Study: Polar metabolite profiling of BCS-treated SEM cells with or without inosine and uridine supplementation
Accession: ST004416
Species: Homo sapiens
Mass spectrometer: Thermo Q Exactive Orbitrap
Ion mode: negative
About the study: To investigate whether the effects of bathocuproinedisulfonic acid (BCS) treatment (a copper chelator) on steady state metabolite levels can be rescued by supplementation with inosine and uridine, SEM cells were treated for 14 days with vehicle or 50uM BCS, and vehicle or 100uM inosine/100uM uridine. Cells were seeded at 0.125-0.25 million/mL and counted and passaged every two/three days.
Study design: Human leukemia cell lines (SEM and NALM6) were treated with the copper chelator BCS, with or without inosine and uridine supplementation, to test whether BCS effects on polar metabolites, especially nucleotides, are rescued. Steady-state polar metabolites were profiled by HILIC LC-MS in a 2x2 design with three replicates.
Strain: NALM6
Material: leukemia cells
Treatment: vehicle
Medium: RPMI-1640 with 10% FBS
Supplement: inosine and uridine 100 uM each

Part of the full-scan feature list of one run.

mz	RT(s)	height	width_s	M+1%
203.021	384	3.2e5	13	-
152.997	384	3.1e5	16	-
297.046	384	2.6e5	12	-
140.037	384	1.9e5	28	-
180.068	385	1.7e6	15	14
119.036	385	1.2e6	20	-
203.038	385	1.2e6	14	-
231.051	385	1.0e6	20	-
88.004	385	9.5e5	8	-
460.078	385	8.4e5	23	-
518.963	385	7.5e5	14	-
188.026	385	7.4e5	9	-
254.016	385	6.5e5	18	-
275.997	385	4.4e5	13	-
233.048	385	4.0e5	12	-
191.011	385	3.2e5	7	-
437.074	385	3.1e5	14	-
422.996	385	2.9e5	7	-
173.006	385	2.5e5	12	-
131.017	385	2.3e5	14	-
423.058	386	1.8e6	29	-
274.000	386	6.3e5	8	-
153.021	386	5.9e5	23	-
159.031	386	3.6e5	46	-
124.995	386	3.5e5	5	-
203.057	386	3.0e5	17	-
123.010	386	3.0e5	27	-
149.047	386	2.7e5	6	-
302.052	386	2.2e5	10	-
101.061	386	1.5e5	20	-
115.005	387	1.6e6	18	-
265.056	387	9.0e5	17	-
293.051	387	5.8e5	37	-
287.058	387	5.4e5	15	-
200.998	387	3.4e5	13	-
469.083	387	2.6e5	15	-
278.013	387	2.5e5	18	-
189.092	387	2.3e5	8	-
137.026	387	2.2e5	30	-
304.048	387	1.9e5	13	-
720.040	387	1.8e5	10	-
592.121	387	1.7e5	9	-
141.021	389	1.1e6	30	-
305.051	389	8.3e5	37	-
593.117	389	4.8e5	16	-
487.094	389	4.7e5	14	-
422.062	389	4.6e5	20	-
322.003	389	4.2e5	13	-
169.015	389	4.1e5	23	-
374.077	389	3.2e5	13	-
241.036	389	2.2e5	16	-
340.204	389	1.9e5	9	-
89.026	389	1.8e5	14	-
177.032	389	1.7e5	30	-
148.995	389	1.6e5	28	-
215.020	390	1.4e6	16	-
405.047	390	1.4e6	22	-
88.004	390	1.4e6	5	-
320.043	390	1.1e6	18	-
523.074	390	1.1e6	30	-
476.085	390	9.4e5	14	30
380.986	390	8.1e5	32	27
375.074	390	8.1e5	14	-
367.006	390	4.3e5	34	-
453.088	390	3.5e5	12	-
347.026	390	3.2e5	23	-
475.088	390	3.1e5	13	-
260.054	390	3.1e5	13	-
398.057	390	3.0e5	17	-
225.041	390	2.7e5	23	-
319.987	390	2.4e5	22	-
214.036	390	2.3e5	12	-
143.036	390	2.0e5	28	-
201.041	391	1.4e6	37	-
243.051	391	1.3e6	30	-
515.088	391	3.2e5	15	-
421.054	391	3.1e5	16	-
182.996	391	3.0e5	15	-
166.016	391	2.3e5	29	-
440.086	391	2.0e5	28	-
184.980	391	1.9e5	29	-
538.085	391	1.6e5	10	-
276.072	391	1.4e5	8	-
87.009	392	1.5e6	9	-
113.026	392	6.5e5	37	-
719.037	392	4.6e5	17	-
531.116	392	3.3e5	13	-
164.990	392	3.2e5	25	-
208.986	392	2.9e5	32	-
522.078	392	2.7e5	20	-
379.007	392	2.7e5	63	-
794.939	392	2.3e5	22	-
144.031	392	2.0e5	31	-
143.109	392	1.8e5	38	-
199.991	392	1.8e5	18	-
189.053	392	1.5e5	8	-
408.047	393	8.4e5	29	-
183.031	393	4.0e5	27	-
199.026	393	2.0e5	32	-
112.014	393	1.9e5	36	-
571.076	393	1.9e5	9	-
183.000	393	1.7e5	8	-
402.060	393	1.5e5	16	-
190.032	393	1.2e5	8	-
256.974	393	1.2e5	9	-
575.107	394	9.3e5	13	25
504.067	394	4.2e5	15	-
295.885	394	3.3e5	30	-
574.110	394	2.8e5	13	-
214.986	394	2.0e5	32	-
478.088	394	1.9e5	24	-
418.067	394	1.8e5	5	-
519.079	394	1.6e5	15	-
207.015	394	1.2e5	10	-
594.121	394	1.2e5	10	-
323.043	395	4.4e5	32	-
524.078	395	2.4e5	16	-
306.967	395	2.3e5	12	-
137.106	395	2.1e5	28	-
251.077	395	1.9e5	17	-
305.041	395	1.8e5	9	-
573.091	395	1.6e5	13	-
129.032	395	1.2e5	8	-
410.046	397	4.3e5	24	-
419.065	397	4.2e5	23	-
122.026	397	3.8e5	23	-
131.019	397	3.8e5	25	-
602.003	397	2.2e5	18	-
152.982	397	2.0e5	9	-
820.574	397	1.9e5	23	-
487.054	397	1.8e5	10	-
449.039	397	1.2e5	10	-
284.268	397	1.1e5	5	-
151.996	397	1.1e5	10	-
138.003	398	1.2e6	32	-
131.036	398	1.2e6	15	-
625.951	398	8.1e5	21	29
395.173	398	4.7e5	19	-
223.046	398	3.0e5	19	-
520.075	398	2.9e5	14	-
217.017	398	2.7e5	27	-
451.089	398	2.3e5	15	-
221.031	398	2.0e5	19	-
235.046	398	1.7e5	24	-
183.988	398	1.6e5	23	-
145.052	398	1.5e5	16	-
87.045	398	1.5e5	9	-
234.062	398	1.5e5	25	-
155.036	398	1.2e5	22	-
406.030	398	1.2e5	12	-
257.030	399	5.5e5	17	-
424.053	399	4.2e5	17	-
191.057	399	3.0e5	13	-
407.028	399	2.2e5	28	-
391.069	399	2.0e5	27	-
249.025	399	1.4e5	21	-
165.021	399	1.4e5	22	-
382.063	400	5.4e5	23	-
427.054	400	3.9e5	13	-
242.176	400	3.7e5	65	-
808.122	400	2.7e5	20	-
127.041	400	2.1e5	24	-
503.084	400	1.7e5	17	-
304.048	400	1.6e5	14	-
517.211	400	1.6e5	13	-
426.059	400	1.3e5	13	-
378.970	401	2.9e5	32	-
136.042	401	2.6e5	62	-
297.883	401	2.6e5	24	-
229.036	401	2.1e5	31	-
199.171	401	1.7e5	10	-
422.003	402	4.1e5	35	-
325.998	402	3.7e5	17	-
381.032	402	2.5e5	25	-
605.002	402	2.2e5	14	-
701.026	402	2.0e5	9	-
193.036	402	1.9e5	34	-
191.030	402	1.6e5	7	-
232.008	402	1.5e5	6	-
432.046	402	1.4e5	6	-
232.046	402	1.3e5	10	-
403.061	402	1.3e5	13	-
168.013	402	9.8e4	13	-
255.233	404	1.2e6	72	21
226.997	404	1.2e6	23	-
425.057	404	7.6e5	12	-
401.057	404	7.4e5	29	-
479.085	404	5.3e5	27	-
433.043	404	4.9e5	12	-
331.048	404	4.9e5	30	-
403.555	404	3.6e5	19	-
207.030	404	1.8e5	28	-
409.025	404	1.7e5	14	-
345.027	404	1.5e5	10	-
224.003	404	1.2e5	14	-
233.067	404	1.2e5	12	-
493.099	404	1.1e5	10	-
279.008	404	9.6e4	8	-
350.053	405	7.3e5	19	-
405.084	405	6.2e5	20	-
